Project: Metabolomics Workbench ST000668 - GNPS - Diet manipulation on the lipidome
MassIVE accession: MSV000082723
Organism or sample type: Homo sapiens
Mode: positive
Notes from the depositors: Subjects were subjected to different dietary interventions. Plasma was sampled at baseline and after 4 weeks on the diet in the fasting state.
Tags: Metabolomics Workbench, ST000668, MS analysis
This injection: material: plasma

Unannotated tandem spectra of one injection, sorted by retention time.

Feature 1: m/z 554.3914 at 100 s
184.0727 = 14 / 475.2184 = 9 / 478.3273 = 5 / 496.3389 = 100 / 522.3528 = 12 / 534.2940 = 44 / 554.3896 = 9

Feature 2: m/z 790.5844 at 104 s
133.0855 = 2 / 177.1115 = 2 / 221.1379 = 1 / 429.3189 = 11 / 518.3196 = 1 / 591.3585 = 11 / 773.5589 = 1 / 788.0570 = 1 / 790.5891 = 100

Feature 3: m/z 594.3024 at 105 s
184.0732 = 5 / 195.1223 = 47 / 363.3101 = 31 / 380.3382 = 15 / 437.1960 = 3 / 449.1954 = 4 / 478.2615 = 7 / 534.2850 = 10 / 559.4681 = 3 / 594.3077 = 100

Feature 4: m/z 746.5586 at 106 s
133.0859 = 3 / 177.1126 = 2 / 363.3107 = 1 / 478.2620 = 1 / 503.3070 = 1 / 534.2878 = 1 / 547.3333 = 14 / 594.3088 = 11 / 729.5358 = 1 / 746.5646 = 100

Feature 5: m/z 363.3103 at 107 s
55.0598 = 14 / 59.0609 = 4 / 89.0614 = 5 / 133.0844 = 17 / 133.0954 = 6 / 151.0972 = 12 / 195.1158 = 14 / 195.1273 = 100 / 321.2332 = 17 / 363.3151 = 69

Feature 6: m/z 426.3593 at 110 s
85.0286 = 7 / 133.0853 = 9 / 151.0963 = 12 / 177.1120 = 5 / 239.1488 = 81 / 325.2133 = 7 / 385.2920 = 67 / 407.3373 = 29 / 424.3633 = 41 / 426.3574 = 100

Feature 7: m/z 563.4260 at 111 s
184.0743 = 17 / 327.2892 = 6 / 339.2507 = 18 / 473.2666 = 17 / 504.3444 = 20 / 522.3558 = 100 / 532.3367 = 50 / 534.2980 = 28 / 534.3580 = 6 / 563.4285 = 79

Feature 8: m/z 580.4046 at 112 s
184.0732 = 12 / 339.2517 = 12 / 473.2640 = 5 / 475.2251 = 2 / 504.3461 = 8 / 522.3561 = 100 / 532.3372 = 15 / 534.2993 = 8 / 563.4289 = 37 / 580.4100 = 7

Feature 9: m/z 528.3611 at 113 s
133.0853 = 3 / 325.2115 = 75 / 325.2883 = 3 / 328.2092 = 3 / 339.2880 = 4 / 345.2995 = 3 / 425.2673 = 3 / 469.2904 = 37 / 487.1976 = 12 / 528.3632 = 100

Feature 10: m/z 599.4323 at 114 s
319.1942 = 13 / 337.2044 = 46 / 379.2524 = 8 / 469.2908 = 4 / 501.2362 = 18 / 528.3627 = 9 / 560.3101 = 100 / 560.3962 = 4 / 599.4318 = 51

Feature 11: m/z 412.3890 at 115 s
59.0626 = 96 / 298.2493 = 44 / 298.2720 = 100 / 412.3849 = 30

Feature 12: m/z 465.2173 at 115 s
119.0843 = 44 / 165.0308 = 60 / 183.0412 = 75 / 220.1247 = 24 / 229.0010 = 100 / 235.1464 = 46 / 298.2769 = 74 / 331.1472 = 31 / 412.3888 = 23 / 435.1685 = 97

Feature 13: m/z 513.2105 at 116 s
184.0734 = 41 / 457.1516 = 37 / 480.3468 = 2 / 492.3450 = 8 / 510.3564 = 100 / 513.2151 = 13

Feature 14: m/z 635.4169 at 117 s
133.0864 = 3 / 177.1126 = 3 / 415.2545 = 26 / 597.4606 = 3 / 614.4849 = 100 / 635.4143 = 25

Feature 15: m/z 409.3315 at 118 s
57.0719 = 11 / 71.0880 = 9 / 151.0745 = 15 / 163.0749 = 10 / 165.0915 = 18 / 177.0895 = 12 / 233.1464 = 8 / 265.1817 = 8 / 391.3146 = 8 / 409.3283 = 100

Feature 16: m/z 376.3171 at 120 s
133.0997 = 3 / 147.1158 = 3 / 151.0965 = 51 / 161.1287 = 5 / 163.1482 = 3 / 205.1917 = 3 / 301.2894 = 13 / 319.2965 = 45 / 336.3257 = 62 / 376.3187 = 100

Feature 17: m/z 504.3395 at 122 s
133.0854 = 6 / 177.1117 = 6 / 195.1227 = 2 / 239.1512 = 3 / 283.1751 = 71 / 445.2678 = 2 / 465.3774 = 20 / 482.3607 = 18 / 482.4038 = 100 / 504.3408 = 10

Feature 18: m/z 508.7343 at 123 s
177.1116 = 5 / 195.1233 = 3 / 239.1499 = 3 / 283.1752 = 71 / 445.2667 = 10 / 465.3803 = 23 / 482.3636 = 28 / 482.4035 = 100 / 504.3383 = 19

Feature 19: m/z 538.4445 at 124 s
184.0730 = 8 / 185.0756 = 3 / 457.2892 = 12 / 493.3474 = 10 / 503.4087 = 5 / 511.3589 = 100 / 516.3622 = 18 / 521.4171 = 4

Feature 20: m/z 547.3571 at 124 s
59.0626 = 29 / 184.0740 = 5 / 457.2887 = 12 / 480.3494 = 3 / 493.3468 = 11 / 503.4078 = 8 / 511.3587 = 100 / 516.3611 = 27 / 521.4203 = 6 / 547.3599 = 57

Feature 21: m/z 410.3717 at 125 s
59.0630 = 87 / 137.1368 = 5 / 223.1763 = 6 / 226.1793 = 4 / 299.2682 = 10 / 317.2890 = 7 / 335.2947 = 77 / 352.2242 = 12 / 352.3217 = 89 / 374.3036 = 100

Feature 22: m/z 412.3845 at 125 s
59.0623 = 22 / 183.1915 = 4 / 289.2911 = 3 / 317.2860 = 8 / 335.2943 = 70 / 352.2812 = 4 / 352.3216 = 76 / 374.3017 = 100 / 410.3781 = 28 / 410.3920 = 10

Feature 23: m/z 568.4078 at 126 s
124.9997 = 3 / 184.0731 = 59 / 327.2892 = 4 / 492.3441 = 14 / 510.3554 = 100

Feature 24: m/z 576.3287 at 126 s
119.0864 = 25 / 133.0651 = 5 / 184.0735 = 5 / 263.1293 = 8 / 397.2024 = 8 / 411.1819 = 4 / 492.3460 = 4 / 510.3564 = 31 / 531.2762 = 55 / 576.3332 = 100

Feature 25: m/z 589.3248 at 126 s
59.0631 = 20 / 119.0864 = 6 / 133.0647 = 3 / 263.1285 = 10 / 397.2017 = 6 / 411.1802 = 3 / 510.3568 = 10 / 531.2756 = 47 / 576.3320 = 65 / 589.3282 = 100

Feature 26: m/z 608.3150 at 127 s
263.1253 = 3 / 397.2027 = 4 / 492.2778 = 3 / 510.3537 = 6 / 531.2737 = 26 / 576.3311 = 42 / 577.4773 = 3 / 589.3260 = 100 / 595.4329 = 4 / 608.3202 = 14

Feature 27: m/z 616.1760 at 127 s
492.2731 = 3 / 510.3541 = 6 / 531.2723 = 28 / 557.1622 = 10 / 560.4885 = 3 / 576.3320 = 48 / 589.3277 = 100 / 595.4373 = 4 / 608.3226 = 26 / 616.1784 = 95

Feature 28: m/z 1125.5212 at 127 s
531.2730 = 18 / 532.3356 = 17 / 533.3400 = 12 / 557.1630 = 19 / 576.3320 = 27 / 589.3283 = 62 / 608.3209 = 19 / 616.1769 = 100 / 616.4651 = 24 / 1125.5234 = 37

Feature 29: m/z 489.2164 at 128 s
147.0200 = 5 / 165.0309 = 3 / 239.1482 = 6 / 321.0284 = 14 / 377.0907 = 33 / 421.3521 = 7 / 433.1539 = 23 / 438.3778 = 12 / 443.3343 = 100 / 489.2159 = 18

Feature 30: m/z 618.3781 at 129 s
88.1134 = 31 / 321.0298 = 6 / 377.0919 = 18 / 433.1537 = 72 / 475.2661 = 3 / 489.2168 = 11 / 493.2125 = 2 / 534.2758 = 33 / 534.3417 = 8 / 618.3799 = 100
